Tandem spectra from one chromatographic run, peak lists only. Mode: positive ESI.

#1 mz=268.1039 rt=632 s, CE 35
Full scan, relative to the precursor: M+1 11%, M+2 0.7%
136.0618 (1000)

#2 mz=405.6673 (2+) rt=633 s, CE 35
396.6627 (1000)
397.1640 (501)
593.2762 (351)
366.6519 (265)
375.6573 (155)
594.2793 (128)
367.1537 (122)
127.0326 (80)
376.1589 (71)
397.6642 (54)
367.6542 (52)
595.2819 (27)
592.2683 (26)

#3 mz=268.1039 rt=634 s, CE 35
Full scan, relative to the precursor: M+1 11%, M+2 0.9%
136.0617 (1000)

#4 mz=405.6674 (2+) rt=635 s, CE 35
396.6627 (1000)
397.1640 (464)
593.2761 (284)
366.6519 (208)
375.6573 (146)
594.2792 (105)
367.1537 (101)
127.0326 (66)
376.1588 (57)
397.6641 (42)
367.6541 (37)

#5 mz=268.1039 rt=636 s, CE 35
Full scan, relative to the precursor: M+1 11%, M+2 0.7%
136.0617 (1000)

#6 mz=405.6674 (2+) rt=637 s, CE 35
396.6626 (1000)
397.1639 (480)
593.2762 (278)
366.6518 (208)
375.6572 (141)
594.2794 (104)
367.1537 (97)
127.0326 (71)
376.1587 (59)
397.6638 (42)
367.6542 (32)
592.2679 (21)

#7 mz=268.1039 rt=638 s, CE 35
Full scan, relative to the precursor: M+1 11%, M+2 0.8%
136.0617 (1000)

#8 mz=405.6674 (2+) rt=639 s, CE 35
396.6626 (1000)
397.1639 (469)
593.2760 (283)
366.6519 (209)
375.6571 (133)
594.2792 (107)
367.1537 (97)
127.0326 (70)
376.1587 (57)
397.6639 (42)
367.6538 (34)
592.2678 (22)
595.2813 (21)

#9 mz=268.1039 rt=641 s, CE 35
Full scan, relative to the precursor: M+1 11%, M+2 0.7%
136.0617 (1000)

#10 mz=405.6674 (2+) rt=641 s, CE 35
396.6626 (1000)
397.1639 (464)
593.2760 (239)
366.6518 (172)
375.6572 (134)
594.2792 (92)
367.1536 (90)
127.0326 (59)
376.1587 (58)
397.6637 (34)
367.6541 (23)

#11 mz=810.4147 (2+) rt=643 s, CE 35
736.3820 (1000)
679.8398 (719)
736.8824 (694)
680.3416 (547)
792.3181 (350)
1164.5913 (326)
737.3846 (244)
665.8422 (229)
1165.5959 (207)
680.8421 (199)
666.3433 (185)
793.3256 (174)
722.3842 (164)
1221.6130 (162)
787.9045 (152)
722.8862 (142)
1065.5232 (141)
1222.6178 (114)
788.4068 (111)
1066.5272 (82)
666.8458 (76)
994.4858 (73)
592.2679 (65)
1166.5953 (64)
593.2730 (61)
723.3873 (55)
727.8727 (53)
788.9089 (46)

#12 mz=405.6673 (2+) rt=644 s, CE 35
396.6627 (1000)
397.1640 (472)
593.2761 (289)
366.6519 (210)
375.6572 (135)
594.2792 (113)
367.1537 (97)
127.0326 (68)
376.1588 (57)
397.6641 (46)
367.6542 (38)
374.6452 (24)
592.2682 (23)
595.2821 (21)

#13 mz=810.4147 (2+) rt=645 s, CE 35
736.3821 (1000)
736.8828 (684)
679.8399 (680)
680.3417 (533)
1164.5912 (312)
792.3180 (293)
737.3846 (239)
665.8423 (221)
1165.5958 (197)
680.8422 (187)
666.3438 (168)
722.3840 (156)
1221.6130 (152)
787.9052 (145)
722.8861 (142)
1065.5238 (131)
793.3286 (128)
788.4061 (105)
1222.6179 (102)
1066.5255 (74)
994.4861 (71)
666.8452 (69)
1166.5994 (57)
723.3866 (54)
727.8745 (49)
592.2669 (46)
593.2733 (43)
788.9079 (42)

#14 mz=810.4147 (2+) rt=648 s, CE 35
736.3821 (1000)
679.8399 (692)
736.8827 (682)
680.3414 (500)
1164.5913 (324)
737.3848 (256)
665.8421 (213)
1165.5957 (197)
792.3180 (184)
680.8422 (182)
666.3436 (172)
722.3839 (154)
787.9044 (152)
1221.6127 (145)
1065.5236 (137)
722.8862 (135)
788.4059 (111)
1222.6172 (106)
793.3353 (95)
1066.5247 (74)
994.4880 (72)
666.8458 (67)
723.3876 (54)
1166.5967 (54)
727.8724 (53)
788.9064 (50)
792.8972 (44)
308.1714 (41)

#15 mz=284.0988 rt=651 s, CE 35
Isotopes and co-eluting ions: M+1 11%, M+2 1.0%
152.0566 (1000)

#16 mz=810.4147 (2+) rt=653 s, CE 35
736.3821 (1000)
679.8398 (768)
736.8826 (687)
680.3415 (570)
1164.5914 (368)
737.3848 (262)
665.8422 (260)
1165.5956 (234)
680.8421 (213)
666.3432 (199)
1221.6129 (187)
722.3841 (184)
1065.5234 (158)
787.9048 (150)
722.8862 (147)
1222.6174 (139)
792.3183 (110)
788.4066 (107)
1066.5255 (89)
666.8455 (80)
994.4862 (77)
1166.5986 (75)
793.3597 (72)
737.8868 (61)
1223.6179 (54)
723.3881 (54)
727.8743 (53)
681.3451 (49)

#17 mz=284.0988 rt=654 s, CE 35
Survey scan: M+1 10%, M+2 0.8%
152.0566 (1000)

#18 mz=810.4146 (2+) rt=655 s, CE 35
736.3821 (1000)
679.8398 (729)
736.8826 (689)
680.3415 (536)
1164.5912 (350)
737.3847 (244)
665.8423 (241)
1165.5955 (222)
680.8422 (217)
666.3436 (196)
722.3842 (166)
1221.6128 (162)
787.9047 (151)
1065.5233 (149)
722.8864 (128)
1222.6179 (120)
788.4061 (106)
792.3177 (92)
1066.5251 (83)
994.4867 (77)
793.3845 (75)
666.8453 (75)
1166.5986 (65)
723.3881 (59)
727.8745 (52)
1223.6173 (47)
737.8862 (47)
681.3450 (42)

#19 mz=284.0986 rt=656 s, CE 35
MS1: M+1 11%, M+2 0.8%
152.0566 (1000)

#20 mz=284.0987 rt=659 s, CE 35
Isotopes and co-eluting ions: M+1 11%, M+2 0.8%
152.0566 (1000)

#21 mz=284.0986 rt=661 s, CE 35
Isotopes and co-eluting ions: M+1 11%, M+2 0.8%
152.0566 (1000)

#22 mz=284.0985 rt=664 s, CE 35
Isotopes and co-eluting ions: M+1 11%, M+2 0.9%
152.0566 (1000)

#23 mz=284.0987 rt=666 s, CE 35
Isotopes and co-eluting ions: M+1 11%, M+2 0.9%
152.0566 (1000)

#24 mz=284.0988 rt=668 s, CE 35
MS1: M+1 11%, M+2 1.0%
152.0565 (1000)

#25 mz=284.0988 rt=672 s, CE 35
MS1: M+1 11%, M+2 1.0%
152.0565 (1000)

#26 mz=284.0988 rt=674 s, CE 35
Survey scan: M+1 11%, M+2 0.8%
152.0565 (1000)

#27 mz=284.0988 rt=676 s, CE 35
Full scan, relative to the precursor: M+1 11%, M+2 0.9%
152.0566 (1000)

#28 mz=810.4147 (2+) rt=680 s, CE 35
736.3823 (1000)
679.8400 (758)
736.8827 (714)
680.3416 (575)
1164.5916 (364)
665.8422 (254)
737.3849 (246)
1165.5957 (236)
680.8421 (213)
666.3436 (198)
722.3847 (183)
1221.6134 (172)
787.9044 (159)
1065.5232 (151)
722.8863 (142)
1222.6176 (130)
788.4061 (113)
1066.5255 (88)
994.4861 (81)
666.8459 (80)
793.3929 (74)
1166.6008 (73)
723.3878 (58)
727.8734 (54)
737.8876 (52)
1223.6182 (49)
681.3447 (49)
788.9068 (46)

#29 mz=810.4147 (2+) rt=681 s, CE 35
736.3820 (1000)
679.8398 (819)
736.8825 (743)
680.3414 (629)
1164.5912 (426)
737.3844 (309)
665.8420 (304)
1165.5955 (268)
666.3433 (232)
1221.6127 (231)
680.8420 (226)
722.3844 (202)
1065.5232 (177)
1222.6173 (160)
722.8862 (157)
787.9052 (153)
788.4062 (115)
1066.5248 (109)
666.8456 (95)
1166.5984 (90)
994.4858 (88)
737.8867 (74)
793.3931 (69)
681.3444 (67)
723.3872 (61)
727.8737 (60)
1223.6183 (59)
788.9062 (50)

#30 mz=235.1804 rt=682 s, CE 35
86.0964 (1000)

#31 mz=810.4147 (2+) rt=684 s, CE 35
736.3820 (1000)
679.8398 (783)
736.8826 (707)
680.3416 (619)
1164.5914 (403)
737.3843 (285)
665.8422 (282)
1165.5957 (255)
680.8420 (219)
666.3435 (216)
1221.6129 (203)
722.3845 (188)
722.8864 (160)
1065.5231 (159)
1222.6169 (148)
787.9043 (143)
788.4063 (108)
1066.5259 (96)
1166.5990 (87)
994.4863 (86)
666.8458 (86)
793.3931 (72)
737.8871 (66)
723.3882 (66)
681.3443 (64)
727.8731 (59)
1223.6183 (58)
788.9072 (55)

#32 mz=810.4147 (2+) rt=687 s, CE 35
736.3821 (1000)
679.8398 (731)
736.8825 (689)
680.3415 (580)
1164.5911 (352)
737.3845 (254)
665.8420 (226)
1165.5950 (216)
666.3434 (208)
680.8422 (205)
722.3844 (175)
1221.6133 (172)
787.9048 (156)
722.8864 (151)
1065.5232 (149)
1222.6163 (122)
788.4069 (103)
1066.5250 (84)
666.8461 (82)
1166.5989 (74)
994.4869 (73)
793.3921 (69)
723.3876 (56)
607.2556 (55)
727.8759 (53)
1223.6160 (50)
681.3441 (47)
737.8879 (44)

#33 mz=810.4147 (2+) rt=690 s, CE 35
736.3820 (1000)
679.8398 (702)
736.8825 (701)
680.3414 (520)
1164.5914 (319)
737.3845 (251)
665.8421 (229)
680.8420 (191)
1165.5951 (189)
666.3432 (186)
722.3843 (172)
1221.6129 (158)
787.9047 (144)
1065.5225 (139)
722.8860 (136)
1222.6171 (115)
788.4064 (107)
1066.5255 (78)
793.3925 (73)
994.4875 (68)
666.8458 (65)
607.2565 (64)
1166.5997 (58)
723.3881 (56)
727.8734 (50)
793.8929 (45)
608.2592 (41)
727.3765 (41)

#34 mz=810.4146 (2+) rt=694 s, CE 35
736.3822 (1000)
679.8399 (770)
736.8828 (698)
680.3416 (567)
1164.5913 (380)
665.8424 (262)
737.3846 (261)
1165.5958 (240)
680.8421 (210)
666.3435 (209)
1221.6127 (195)
722.3843 (188)
1065.5233 (161)
722.8862 (157)
787.9050 (149)
1222.6177 (137)
788.4059 (109)
1066.5260 (97)
994.4876 (84)
666.8453 (82)
793.3937 (78)
1166.5997 (75)
607.2563 (63)
723.3875 (59)
1223.6177 (54)
681.3448 (54)
737.8872 (54)
727.8727 (53)

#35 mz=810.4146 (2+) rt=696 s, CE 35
736.3822 (1000)
679.8399 (761)
736.8826 (692)
680.3416 (590)
1164.5914 (377)
737.3847 (270)
665.8422 (268)
1165.5957 (246)
680.8422 (217)
666.3436 (209)
1221.6130 (195)
722.3848 (187)
1065.5226 (156)
722.8864 (151)
787.9053 (149)
1222.6177 (142)
788.4064 (109)
1066.5245 (93)
994.4862 (85)
666.8452 (82)
1166.5984 (81)
607.2556 (67)
793.3942 (62)
681.3452 (61)
1223.6184 (60)
723.3878 (58)
727.8731 (58)
737.8857 (57)

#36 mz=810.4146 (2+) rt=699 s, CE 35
736.3821 (1000)
679.8398 (716)
736.8828 (697)
680.3416 (559)
1164.5913 (344)
737.3846 (254)
665.8422 (225)
1165.5958 (210)
680.8421 (195)
722.3842 (184)
666.3438 (182)
1221.6130 (164)
787.9048 (156)
722.8863 (143)
1065.5225 (143)
1222.6166 (116)
788.4065 (109)
1066.5255 (83)
666.8459 (79)
994.4857 (74)
793.3927 (71)
1166.6011 (58)
723.3870 (56)
607.2560 (56)
727.8734 (49)
788.9078 (48)
792.8969 (44)
995.4891 (41)

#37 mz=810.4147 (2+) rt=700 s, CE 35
736.3821 (1000)
679.8399 (808)
736.8827 (736)
680.3417 (625)
1164.5914 (406)
737.3846 (301)
665.8423 (297)
1165.5958 (260)
680.8422 (231)
666.3436 (226)
1221.6133 (217)
722.3844 (200)
1065.5231 (174)
722.8863 (159)
1222.6176 (158)
787.9048 (142)
788.4067 (117)
1066.5256 (107)
994.4865 (93)
666.8454 (88)
1166.5992 (86)
737.8867 (70)
793.3938 (67)
681.3448 (67)
723.3875 (63)
727.8737 (61)
1223.6179 (58)
607.2560 (51)

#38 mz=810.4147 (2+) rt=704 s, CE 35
736.3820 (1000)
679.8398 (724)
736.8826 (702)
680.3416 (562)
1164.5912 (342)
737.3845 (250)
665.8423 (238)
1165.5958 (207)
666.3433 (195)
680.8422 (188)
722.3840 (177)
1221.6127 (159)
787.9046 (153)
1065.5227 (151)
722.8859 (147)
1222.6169 (117)
788.4056 (107)
666.8453 (88)
1066.5245 (82)
994.4871 (79)
793.3926 (70)
1166.5972 (67)
723.3868 (53)
727.8732 (53)
788.9078 (47)
793.8929 (44)
792.8978 (43)
1223.6141 (42)

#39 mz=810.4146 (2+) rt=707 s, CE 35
736.3823 (1000)
679.8400 (734)
736.8828 (678)
680.3417 (568)
1164.5917 (337)
737.3847 (239)
665.8425 (230)
1165.5959 (219)
680.8422 (204)
666.3435 (183)
722.3844 (182)
1221.6128 (152)
787.9049 (152)
1065.5234 (148)
722.8865 (138)
1222.6173 (118)
788.4062 (97)
1066.5253 (79)
666.8455 (78)
994.4863 (74)
1166.5996 (71)
793.3934 (66)
727.8747 (59)
723.3889 (57)
1223.6187 (47)
737.8870 (46)
792.8964 (44)
788.9072 (41)

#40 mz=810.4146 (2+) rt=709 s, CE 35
736.3823 (1000)
679.8401 (774)
736.8828 (679)
680.3416 (599)
1164.5916 (382)
665.8425 (278)
737.3846 (273)
1165.5959 (243)
666.3437 (211)
680.8423 (210)
1221.6135 (198)
722.3845 (182)
787.9049 (158)
1065.5236 (155)
722.8862 (153)
1222.6180 (137)
788.4063 (107)
1066.5265 (92)
666.8460 (90)
994.4868 (90)
1166.5996 (86)
723.3879 (66)
793.3936 (66)
737.8859 (57)
1223.6174 (57)
727.8734 (57)
681.3445 (56)
995.4890 (44)

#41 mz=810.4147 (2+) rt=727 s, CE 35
736.3822 (1000)
679.8399 (719)
736.8827 (642)
680.3416 (550)
1164.5916 (343)
737.3845 (261)
665.8421 (250)
1165.5953 (215)
680.8422 (204)
666.3436 (189)
722.3843 (182)
1221.6125 (169)
787.9050 (154)
1065.5228 (148)
722.8862 (143)
1222.6171 (125)
788.4063 (100)
1066.5254 (84)
666.8456 (79)
994.4860 (71)
1166.5985 (68)
793.3940 (62)
723.3876 (59)
727.8746 (52)
737.8866 (50)
1223.6185 (49)
681.3442 (47)
792.8958 (45)

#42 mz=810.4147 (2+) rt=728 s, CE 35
736.3818 (1000)
679.8397 (705)
736.8823 (696)
680.3412 (563)
1164.5911 (324)
737.3846 (252)
1165.5953 (214)
665.8423 (211)
666.3428 (183)
680.8419 (181)
722.3839 (165)
787.9042 (152)
1221.6129 (152)
722.8859 (141)
1065.5226 (140)
1222.6174 (109)
788.4059 (107)
1066.5243 (82)
994.4857 (67)
793.3924 (65)
666.8454 (65)
1166.5988 (61)
723.3876 (52)
727.8741 (51)
792.8962 (44)
793.8931 (43)
1223.6165 (41)
788.9053 (40)

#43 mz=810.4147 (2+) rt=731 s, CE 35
736.3818 (1000)
679.8397 (736)
736.8823 (693)
680.3414 (562)
1164.5909 (362)
737.3844 (251)
665.8417 (241)
1165.5948 (214)
680.8420 (208)
666.3435 (199)
1221.6128 (174)
722.3841 (173)
787.9044 (156)
1065.5225 (147)
722.8862 (145)
1222.6169 (117)
788.4061 (114)
1066.5244 (85)
994.4858 (76)
666.8455 (75)
1166.5985 (75)
793.3925 (70)
727.8721 (60)
723.3863 (56)
737.8864 (49)
681.3452 (48)
1223.6187 (44)
792.8959 (43)

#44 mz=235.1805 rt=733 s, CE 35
86.0964 (1000)

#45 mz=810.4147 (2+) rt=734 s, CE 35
736.3819 (1000)
679.8397 (756)
736.8824 (682)
680.3413 (557)
1164.5912 (343)
737.3844 (252)
665.8422 (244)
1165.5951 (222)
666.3432 (199)
680.8417 (191)
722.3842 (182)
1221.6127 (174)
787.9048 (153)
1065.5226 (143)
722.8864 (131)
1222.6172 (123)
788.4062 (103)
1066.5255 (85)
994.4855 (77)
666.8445 (76)
1166.5984 (71)
793.3937 (69)
723.3877 (63)
727.8742 (54)
681.3453 (48)
737.8873 (47)
792.8958 (47)
1223.6176 (46)

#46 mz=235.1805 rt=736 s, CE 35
86.0964 (1000)

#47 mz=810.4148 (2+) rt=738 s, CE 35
736.3820 (1000)
679.8397 (821)
736.8824 (782)
680.3414 (640)
1164.5911 (437)
737.3844 (324)
665.8421 (315)
1165.5953 (275)
1221.6132 (240)
666.3433 (233)
680.8420 (231)
722.3843 (224)
1065.5228 (185)
1222.6176 (172)
722.8864 (164)
787.9052 (152)
788.4062 (115)
1066.5260 (109)
666.8456 (96)
1166.5990 (96)
994.4868 (94)
793.3931 (78)
737.8867 (76)
681.3442 (64)
723.3876 (62)
1223.6183 (61)
727.8734 (56)
995.4882 (53)

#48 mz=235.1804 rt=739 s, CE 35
86.0964 (1000)

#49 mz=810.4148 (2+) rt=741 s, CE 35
736.3820 (1000)
679.8397 (807)
736.8824 (709)
680.3413 (595)
1164.5911 (392)
737.3846 (286)
665.8420 (282)
1165.5952 (246)
666.3433 (233)
680.8420 (221)
1221.6132 (204)
722.3842 (200)
1065.5223 (173)
722.8864 (159)
787.9048 (152)
1222.6171 (144)
788.4062 (115)
1066.5254 (95)
1166.5983 (85)
994.4855 (83)
666.8453 (82)
793.3931 (69)
723.3865 (61)
681.3450 (56)
737.8871 (55)
727.8732 (55)
1223.6183 (54)
792.8963 (50)

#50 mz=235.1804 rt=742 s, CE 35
86.0964 (1000)

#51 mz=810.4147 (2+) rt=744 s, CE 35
736.3818 (1000)
679.8395 (772)
736.8823 (731)
680.3414 (583)
1164.5909 (375)
737.3844 (270)
665.8420 (264)
1165.5950 (240)
666.3434 (215)
680.8417 (214)
1221.6122 (193)
722.3842 (191)
1065.5225 (164)
787.9046 (156)
722.8856 (150)
1222.6176 (139)
788.4062 (108)
1066.5259 (91)
666.8456 (86)
1166.5988 (83)
994.4858 (82)
737.8873 (64)
793.3928 (59)
681.3439 (59)
723.3873 (57)
727.8735 (57)
1223.6176 (54)
792.8961 (47)

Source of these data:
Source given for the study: Chlamydomonas reinhardtii
Instrument: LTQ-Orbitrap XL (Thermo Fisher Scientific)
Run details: strain: C-9; organism: Chlamydomonas reinhardtii
Title: Chlamydomonas reinhardtii metabolite analysis
Accession: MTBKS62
